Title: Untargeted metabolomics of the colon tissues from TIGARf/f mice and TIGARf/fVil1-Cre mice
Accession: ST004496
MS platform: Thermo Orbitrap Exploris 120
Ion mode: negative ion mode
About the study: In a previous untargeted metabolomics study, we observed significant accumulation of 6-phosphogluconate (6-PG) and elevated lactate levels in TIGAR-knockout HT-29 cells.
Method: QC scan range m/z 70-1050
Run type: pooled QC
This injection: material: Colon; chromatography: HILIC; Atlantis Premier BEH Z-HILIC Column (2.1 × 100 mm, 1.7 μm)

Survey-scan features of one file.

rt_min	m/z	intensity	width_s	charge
4.20	630.960	2.3e4	7	-
4.20	708.936	2.3e4	7	-
4.21	577.968	5.2e4	7	-
4.21	550.949	4.6e4	7	-
4.21	716.952	4.3e4	3	-
4.21	524.995	3.3e4	8	-
4.21	511.996	3.2e4	8	-
4.21	468.946	2.8e4	6	-
4.21	691.919	2.6e4	7	-
4.21	347.990	2.3e4	7	-
4.21	632.952	7.1e4	8	-
4.21	659.971	7.0e4	7	-
4.21	823.976	3.5e4	6	-
4.21	78.919	3.4e4	8	-
4.21	495.965	3.1e4	7	-
4.21	440.948	2.3e4	7	-
4.22	158.939	1.7e5	3	-
4.22	100.946	4.8e4	9	-
4.22	159.939	4.1e4	2	-
4.23	614.985	7.3e4	8	-
4.23	256.961	5.6e4	2	-
4.24	705.994	9.2e4	2	-
4.25	345.015	2.2e5	9	-
4.25	860.994	1.8e5	4	-
4.25	85.029	1.7e5	3	-
4.25	608.991	1.5e5	7	-
4.25	778.992	1.3e5	6	-
4.25	485.003	1.3e5	3	-
4.25	696.989	1.1e5	7	1
4.25	836.978	9.8e4	12	-
4.25	402.999	8.7e4	5	-
4.25	381.009	8.7e4	20	-
4.25	291.091	5.0e4	5	-
4.25	791.982	2.2e5	3	2
4.25	718.012	2.2e5	2	-
4.25	365.031	2.2e5	4	1
4.25	427.018	2.1e5	8	-
4.25	209.004	2.1e5	2	-
4.25	750.980	2.1e5	3	2
4.25	455.013	2.0e5	2	-
